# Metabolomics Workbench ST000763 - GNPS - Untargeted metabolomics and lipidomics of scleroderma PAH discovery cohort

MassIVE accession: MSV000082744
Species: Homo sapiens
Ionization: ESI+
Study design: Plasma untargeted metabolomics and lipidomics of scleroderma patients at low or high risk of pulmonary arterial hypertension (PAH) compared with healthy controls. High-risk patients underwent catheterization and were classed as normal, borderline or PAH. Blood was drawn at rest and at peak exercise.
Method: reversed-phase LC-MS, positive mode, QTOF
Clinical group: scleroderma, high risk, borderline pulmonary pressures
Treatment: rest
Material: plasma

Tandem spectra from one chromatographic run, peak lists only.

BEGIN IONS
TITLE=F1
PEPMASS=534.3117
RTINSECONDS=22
112.8951 100
114.8931 89
294.8712 89
292.8753 55
270.8306 49
436.6525 43
436.1380 38
338.6924 34
262.7590 34
136.9381 34
284.8008 32
452.0087 31
336.6967 30
452.7993 28
272.8237 28
436.6721 27
436.8228 27
436.8326 25
264.7546 25
320.7154 22
318.7023 22
304.7521 22
END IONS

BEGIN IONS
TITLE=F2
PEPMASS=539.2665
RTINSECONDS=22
539.2674 100
276.9000 96
292.8750 88
112.8951 77
440.9044 59
456.8737 49
218.9437 37
136.9396 33
300.9448 28
440.7399 20
374.8813 17
316.9200 13
268.8255 11
284.9721 11
260.9287 11
114.8965 10
398.9251 10
537.5505 10
481.2652 9
375.0575 9
308.8419 8
441.1501 8
END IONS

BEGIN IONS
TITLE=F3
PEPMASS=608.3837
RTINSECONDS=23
608.3790 100
591.3552 35
112.8950 17
292.8780 17
294.8721 16
510.7656 15
526.2328 13
510.5950 12
114.8934 12
510.2375 10
428.7599 9
136.9393 8
270.8326 8
272.8228 7
316.9208 7
450.8215 6
332.8854 6
262.7566 6
310.8415 6
428.1416 5
532.8073 5
133.0864 5
END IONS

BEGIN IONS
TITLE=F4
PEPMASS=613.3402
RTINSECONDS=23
292.8771 100
136.9394 84
515.6857 81
449.0857 79
514.8720 78
318.9180 71
112.8964 59
448.9776 56
284.9720 54
234.9174 51
294.8723 46
456.8838 45
218.9398 45
334.8906 44
270.8282 44
236.9193 43
260.7695 43
315.0952 42
515.1661 42
316.9184 38
548.7905 37
202.9679 37
END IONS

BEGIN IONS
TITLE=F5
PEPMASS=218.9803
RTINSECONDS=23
136.9346 100
120.9622 3
END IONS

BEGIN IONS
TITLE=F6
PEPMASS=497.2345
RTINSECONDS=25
497.2354 100
316.9193 13
136.9405 12
218.9430 9
234.9166 6
398.9220 5
300.9448 4
332.8932 3
317.0533 1
436.9578 1
317.0945 1
414.8980 1
301.0447 1
415.0958 1
415.0402 1
219.0248 1
437.2575 1
462.3310 1
END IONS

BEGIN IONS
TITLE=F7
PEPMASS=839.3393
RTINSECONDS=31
453.1656 100
425.1352 45
839.3362 13
END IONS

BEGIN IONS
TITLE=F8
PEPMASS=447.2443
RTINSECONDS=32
430.1883 100
133.0644 95
416.2206 67
411.2918 61
430.1066 52
119.0873 50
346.0011 41
429.1931 36
430.1278 33
430.2042 29
297.1368 27
429.2965 26
394.2851 25
120.0925 22
129.0542 21
59.0664 21
412.1718 19
388.1783 19
387.1825 19
386.1067 19
346.0312 18
279.1276 16
END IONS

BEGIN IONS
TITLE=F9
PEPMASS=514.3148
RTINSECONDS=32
514.3159 100
100.1136 22
415.2124 19
119.0860 10
83.0872 2
135.0803 2
281.1392 2
454.1643 1
512.6766 1
55.0568 1
END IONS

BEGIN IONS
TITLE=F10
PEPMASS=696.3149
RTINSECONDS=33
454.1721 100
415.2148 94
432.2380 80
453.1658 79
310.1414 54
696.3085 48
438.1908 27
437.1933 22
456.1868 18
282.2132 16
265.1902 16
119.0864 15
281.1436 13
387.1654 9
453.1425 8
282.1766 7
455.1677 6
281.1864 6
636.2246 5
282.2770 5
425.1487 5
135.0795 5
END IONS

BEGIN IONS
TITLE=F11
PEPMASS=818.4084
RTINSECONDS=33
415.2114 100
432.2375 53
818.4096 29
387.1802 27
404.2069 17
119.0857 10
281.1384 6
135.0806 3
267.1227 2
END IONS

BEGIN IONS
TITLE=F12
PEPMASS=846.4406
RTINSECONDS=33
415.2100 100
432.2363 48
846.4378 17
119.0855 13
281.1387 13
135.0805 6
295.1177 4
397.2018 4
END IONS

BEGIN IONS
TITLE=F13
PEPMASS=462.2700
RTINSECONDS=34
417.2155 100
119.0867 49
120.0880 27
429.0874 15
135.0832 13
136.0839 12
445.1324 12
121.0920 12
283.1426 9
445.2959 8
445.1046 8
341.0295 7
341.0150 6
416.2149 6
282.1383 6
279.2198 6
108.0933 6
297.1235 5
445.2113 5
427.2112 5
133.0618 5
281.1398 4
END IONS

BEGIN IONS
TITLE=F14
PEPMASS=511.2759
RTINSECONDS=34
453.1671 100
97.0760 54
437.1954 28
458.3459 9
451.1537 7
494.2148 5
494.3466 5
165.0964 2
END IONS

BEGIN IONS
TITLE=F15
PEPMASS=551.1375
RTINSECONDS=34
453.1667 100
551.1398 13
END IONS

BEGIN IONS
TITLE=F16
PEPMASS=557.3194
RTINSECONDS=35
143.1173 100
557.3218 45
143.1542 39
497.2021 14
363.1310 3
437.1848 3
415.2072 3
229.0569 3
84.0811 2
END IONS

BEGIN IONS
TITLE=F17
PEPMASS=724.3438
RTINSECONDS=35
724.3443 100
310.1407 86
454.1715 21
453.1674 20
437.1921 10
415.2112 10
438.2000 6
432.2358 5
119.0861 2
409.1602 2
148.1140 2
END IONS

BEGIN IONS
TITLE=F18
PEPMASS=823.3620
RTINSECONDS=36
437.1945 100
823.3650 35
409.1633 24
453.1695 6
END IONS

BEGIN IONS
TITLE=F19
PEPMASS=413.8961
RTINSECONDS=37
88.1130 100
263.1275 30
119.0871 26
341.1938 17
397.1950 13
280.1226 11
397.2713 10
333.2706 10
397.2221 8
397.3073 8
354.9317 7
310.0284 7
100.1147 7
120.0869 6
107.0838 5
361.2763 5
181.1027 4
261.1116 4
343.2605 2
325.2025 2
102.1295 2
266.0316 2
END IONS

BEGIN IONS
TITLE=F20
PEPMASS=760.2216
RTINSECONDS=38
346.0181 100
760.2223 54
415.2097 21
432.2378 8
453.1683 6
302.0272 5
119.0860 5
437.1901 5
345.2827 4
454.1717 4
438.1962 3
346.3047 2
344.9211 2
END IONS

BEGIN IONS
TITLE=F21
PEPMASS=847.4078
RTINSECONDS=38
415.2093 100
416.2137 99
433.2406 50
432.2359 50
119.0853 17
281.1378 13
135.0800 7
120.0886 7
282.1411 6
295.1171 4
398.2040 3
397.1995 3
END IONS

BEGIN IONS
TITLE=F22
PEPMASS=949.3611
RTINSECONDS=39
453.1642 100
535.1649 48
949.3698 38
889.3525 17
867.3652 5
437.1909 4
475.1554 3
889.3044 2
END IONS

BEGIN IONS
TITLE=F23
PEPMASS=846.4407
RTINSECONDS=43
415.2101 100
432.2369 39
846.4410 14
281.1383 12
119.0855 12
135.0804 5
397.2016 4
295.1181 4
END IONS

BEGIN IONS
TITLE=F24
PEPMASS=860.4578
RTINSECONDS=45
429.2272 100
446.2534 73
860.4580 33
415.2110 25
432.2382 12
119.0859 7
133.1011 4
281.1388 3
295.1527 2
474.2732 2
411.2131 2
END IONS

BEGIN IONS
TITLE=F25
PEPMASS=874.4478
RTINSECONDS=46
460.2682 100
415.2103 50
443.2075 47
874.4409 18
119.0857 10
459.1734 9
432.2384 6
443.2484 6
460.1853 6
281.1381 4
437.1900 2
459.3073 2
END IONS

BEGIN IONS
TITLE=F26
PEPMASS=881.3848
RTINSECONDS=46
467.1830 100
453.1652 22
881.3853 19
END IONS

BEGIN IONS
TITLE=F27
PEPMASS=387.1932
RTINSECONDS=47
387.1947 100
370.1845 79
331.1309 77
314.1227 45
175.0147 27
313.1205 15
275.0687 8
231.0766 5
83.0494 5
258.0611 4
257.0572 4
227.0476 3
157.0972 2
105.0698 2
133.0620 2
134.0728 2
END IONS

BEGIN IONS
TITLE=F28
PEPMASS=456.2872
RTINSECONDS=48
88.1133 100
439.3361 50
421.3297 31
403.3224 28
375.3230 13
385.3106 12
59.0631 8
454.7321 5
327.1898 5
397.1918 4
303.2431 4
177.1127 4
287.2318 4
357.3145 3
291.2284 3
279.2292 2
265.1824 2
END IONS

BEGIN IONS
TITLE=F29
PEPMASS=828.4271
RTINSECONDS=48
414.2271 100
397.2007 76
828.4303 35
415.2111 22
263.1281 16
432.2390 12
119.0853 11
437.1894 4
438.1981 3
460.2689 3
END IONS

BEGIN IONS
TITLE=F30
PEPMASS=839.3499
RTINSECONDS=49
453.1657 100
425.1468 66
839.3535 43
455.1687 17
454.1717 13
424.1573 8
423.1548 5
END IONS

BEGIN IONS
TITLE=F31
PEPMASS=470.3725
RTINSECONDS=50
470.3696 100
453.3408 38
102.1279 34
327.2006 23
417.3293 8
435.3395 8
177.1091 8
453.1870 6
389.3468 6
133.0849 6
399.3230 5
435.3094 5
74.0984 4
413.2007 4
89.0620 4
375.3159 3
215.2063 2
453.3838 2
244.2239 2
389.3302 2
215.1960 2
101.1091 2
END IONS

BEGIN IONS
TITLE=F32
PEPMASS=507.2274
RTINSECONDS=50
451.1661 100
395.1032 23
331.1284 14
507.2270 10
377.0928 10
387.1906 10
339.2484 6
433.1652 6
489.3514 5
111.0904 4
337.2283 3
275.0673 3
472.3535 3
338.1513 3
175.0175 3
165.0322 3
231.0803 3
445.1433 3
339.0343 2
387.2071 2
313.1194 2
END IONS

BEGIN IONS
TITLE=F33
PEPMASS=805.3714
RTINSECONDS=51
437.1939 100
805.3707 36
391.1647 16
421.2183 3
END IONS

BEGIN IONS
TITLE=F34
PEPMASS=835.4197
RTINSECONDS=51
421.2153 100
835.4103 70
437.1923 62
420.1913 4
421.1646 4
287.1492 2
453.1642 2
419.1841 2
END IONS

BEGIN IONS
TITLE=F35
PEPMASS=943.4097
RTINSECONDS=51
529.2079 100
473.1467 73
943.4095 69
437.1928 33
409.1711 2
529.3442 2
END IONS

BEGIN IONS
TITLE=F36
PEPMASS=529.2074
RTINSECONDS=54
473.1472 100
529.2080 53
409.1753 20
END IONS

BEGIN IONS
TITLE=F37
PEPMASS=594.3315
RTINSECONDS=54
594.3310 100
538.2678 14
88.1142 14
451.1664 2
577.2743 1
END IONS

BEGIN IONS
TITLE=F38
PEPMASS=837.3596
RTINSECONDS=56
453.1664 100
423.1549 92
837.3663 39
495.2155 15
437.1915 8
438.1960 5
423.2078 4
421.1975 4
439.2003 3
422.2155 2
422.1968 2
END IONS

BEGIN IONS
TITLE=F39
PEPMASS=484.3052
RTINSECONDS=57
484.3053 100
88.1132 43
431.3517 20
467.3730 20
449.3634 16
413.3430 12
403.3563 12
100.1130 5
389.3408 3
327.2010 2
251.1267 2
133.0639 1
395.3293 1
317.2476 1
385.3437 1
371.3267 1
END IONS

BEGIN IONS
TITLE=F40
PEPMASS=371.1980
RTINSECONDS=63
59.0627 100
371.1987 91
268.2621 15
185.1330 9
221.1508 7
157.0999 6
353.2095 5
119.0839 3
315.1307 3
129.0537 3
251.0097 3
133.0672 2
88.1135 2
159.1154 2
145.1040 2
143.0816 2
289.1580 2
354.1756 2
END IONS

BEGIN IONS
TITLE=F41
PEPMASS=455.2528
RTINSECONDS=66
455.2549 100
59.0629 50
437.3435 5
438.3507 3
419.3528 3
414.2681 2
391.3506 2
143.1203 1
133.0913 1
263.1365 1
395.0954 1
END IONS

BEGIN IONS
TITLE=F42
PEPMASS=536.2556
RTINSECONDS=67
501.3933 100
519.2336 97
536.2613 53
393.0859 47
449.1517 46
519.4058 37
465.3729 19
483.3877 19
223.1702 15
277.2161 14
337.0249 12
399.1832 11
105.0709 9
369.2864 7
405.3051 7
340.2629 6
279.1214 6
391.2836 6
279.2285 5
476.3017 5
407.3217 5
163.1481 4
END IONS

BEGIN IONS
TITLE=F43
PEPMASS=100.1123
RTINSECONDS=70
55.0572 100
100.1138 91
83.0873 76
58.0687 5
59.0647 3
53.0416 3
END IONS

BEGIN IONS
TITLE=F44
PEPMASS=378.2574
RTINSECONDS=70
185.0798 100
361.2205 100
259.1526 61
129.0181 58
100.1131 58
378.2618 52
111.0090 11
287.1485 11
139.0034 8
157.0130 5
83.0860 4
343.2261 3
279.0976 3
257.9688 3
360.0873 3
88.1148 3
203.0925 2
253.1926 2
291.1803 2
269.1433 2
END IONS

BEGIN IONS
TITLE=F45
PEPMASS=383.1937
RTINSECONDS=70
301.1414 100
133.0663 64
249.1113 42
327.1447 25
231.0950 15
187.1166 14
159.1126 13
233.1186 12
59.0638 11
231.1085 9
325.2935 9
88.1122 9
322.9908 8
296.2053 8
365.3204 5
325.2752 5
320.2450 5
281.1369 5
119.0844 4
81.0712 4
105.0732 4
172.0842 4
END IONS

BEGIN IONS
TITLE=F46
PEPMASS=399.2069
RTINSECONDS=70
399.2082 100
299.1629 21
135.0788 10
265.1337 10
199.0702 10
264.1290 9
209.1074 9
119.0845 8
136.0848 7
338.9645 6
133.0645 5
208.1049 5
207.1023 5
382.2186 4
256.9671 3
120.0881 3
107.0873 3
59.0642 3
157.1017 3
317.1246 3
317.1136 3
134.0690 3
END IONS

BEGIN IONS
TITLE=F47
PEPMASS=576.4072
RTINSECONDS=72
576.4055 100
559.3779 19
518.3187 5
516.2372 5
559.4410 5
516.3512 4
455.1701 3
447.2600 3
277.2175 3
455.1873 3
233.1890 3
541.4106 3
133.0825 2
516.2855 2
516.3152 2
59.0600 1
104.1088 1
162.1002 1
558.2789 1
149.0223 1
209.1154 1
89.0580 1
END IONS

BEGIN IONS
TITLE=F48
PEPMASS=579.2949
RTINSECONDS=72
521.3420 100
184.0726 11
520.3398 9
503.3333 6
579.2981 5
301.1409 4
185.0760 3
562.2853 3
452.1664 3
END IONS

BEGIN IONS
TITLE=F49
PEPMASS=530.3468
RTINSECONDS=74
530.3441 100
88.1135 30
281.2469 19
317.2650 13
389.2672 5
299.2567 5
263.2389 4
495.4023 3
513.4144 3
479.1786 2
161.1336 2
179.1468 2
477.3997 2
512.3163 2
471.2780 2
141.1311 2
520.3522 2
245.2255 2
133.0638 1
137.1343 1
197.1464 1
185.1503 1
END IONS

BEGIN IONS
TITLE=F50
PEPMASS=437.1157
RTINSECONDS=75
437.1145 100
191.1179 24
206.1430 16
395.1022 15
303.1145 3
162.1001 3
177.1039 3
367.0761 2
163.0855 2
420.3154 2
163.1218 2
256.9665 2
349.0959 2
193.1337 2
192.1217 1
208.1506 1
402.2954 1
177.1240 1
END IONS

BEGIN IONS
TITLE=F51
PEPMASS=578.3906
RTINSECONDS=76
520.3395 100
578.3919 16
184.0739 11
502.3303 6
451.1628 2
104.1070 2
END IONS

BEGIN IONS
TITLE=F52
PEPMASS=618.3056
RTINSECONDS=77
618.3056 100
558.2887 15
502.2590 7
455.1801 3
104.1083 3
319.1936 3
443.1800 3
499.2164 2
439.1930 1
520.3373 1
616.3534 1
162.9479 1
296.0572 1
236.9831 1
559.1750 1
559.1517 1
END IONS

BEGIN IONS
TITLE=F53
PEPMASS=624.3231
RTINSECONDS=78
624.3206 100
542.3196 86
483.2509 33
461.2046 22
503.1854 18
564.2991 14
607.4581 9
589.4409 6
564.2631 5
562.2245 5
566.3245 4
564.2379 4
571.4494 3
607.3153 3
104.1084 3
507.2484 3
553.4281 2
262.0823 2
505.2247 2
221.0808 2
END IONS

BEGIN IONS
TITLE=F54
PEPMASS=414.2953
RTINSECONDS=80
397.2008 100
119.0867 28
414.2993 22
133.0645 20
263.1278 19
88.1124 12
135.0818 8
247.1337 5
379.3258 4
207.1038 3
369.2040 3
339.2640 3
102.1282 3
339.2835 2
397.2698 2
END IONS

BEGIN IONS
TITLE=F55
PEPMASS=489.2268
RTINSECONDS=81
489.2268 100
59.0624 33
472.2793 8
416.2159 5
249.1091 3
119.0857 3
133.0624 3
418.3826 3
471.3250 2
250.1140 2
436.3844 2
120.0913 2
136.0851 1
454.3934 1
408.3649 1
134.0694 1
472.3329 1
135.0816 1
415.2143 1
392.3341 1
472.3564 1
431.1564 1
END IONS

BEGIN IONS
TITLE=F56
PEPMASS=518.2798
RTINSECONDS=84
459.2476 100
313.2735 35
146.9811 22
88.1137 7
86.0979 2
257.2488 2
END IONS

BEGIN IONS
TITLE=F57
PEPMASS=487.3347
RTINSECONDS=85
487.3402 100
470.3943 84
416.3613 41
434.3706 38
321.2411 14
368.3544 9
406.3695 7
398.3504 7
452.3835 6
292.2335 5
410.3680 3
415.3501 3
264.2442 3
207.0969 3
392.3592 3
263.1583 2
END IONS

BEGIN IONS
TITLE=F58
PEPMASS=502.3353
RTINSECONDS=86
100.1131 100
361.2726 56
484.2808 32
485.3490 27
443.2722 15
485.2899 11
359.2089 11
88.1132 8
83.0870 7
330.2790 7
313.2731 7
291.2318 6
269.2259 5
459.2457 4
403.2430 4
189.1635 3
287.2419 3
203.1790 3
119.0861 3
500.6913 3
165.0934 3
133.0865 3
END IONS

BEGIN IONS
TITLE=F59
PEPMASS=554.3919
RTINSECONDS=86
496.3398 100
184.0733 24
554.3907 18
478.3291 5
519.4073 3
END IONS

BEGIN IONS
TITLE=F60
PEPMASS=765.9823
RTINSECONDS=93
518.3200 100
765.9862 27
459.2484 23
104.1089 3
519.3253 3
END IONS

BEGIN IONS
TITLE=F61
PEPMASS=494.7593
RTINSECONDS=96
435.1692 100
229.0038 74
477.2216 73
436.1776 52
88.1148 48
183.0401 44
431.1804 23
117.0091 13
478.2287 13
476.3038 12
476.3777 12
375.1771 11
215.0868 10
184.0720 9
477.3070 9
379.1054 8
478.2123 8
165.0289 8
459.3495 6
435.2711 6
184.0480 4
395.2231 3
END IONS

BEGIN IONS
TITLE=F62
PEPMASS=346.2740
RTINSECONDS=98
346.2755 100
329.0095 49
98.9853 30
174.9907 19
252.9996 13
251.0028 8
302.0314 8
176.9885 7
284.0154 5
329.0706 4
329.0877 4
115.1232 3
214.0458 3
264.1702 3
214.0559 2
195.1260 2
176.9963 2
263.1146 2
161.1317 2
80.9750 2
124.9704 2
95.0840 2
END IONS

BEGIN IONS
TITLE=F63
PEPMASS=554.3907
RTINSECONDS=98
496.3390 100
554.3926 15
184.0730 12
478.3265 7
104.1082 2
END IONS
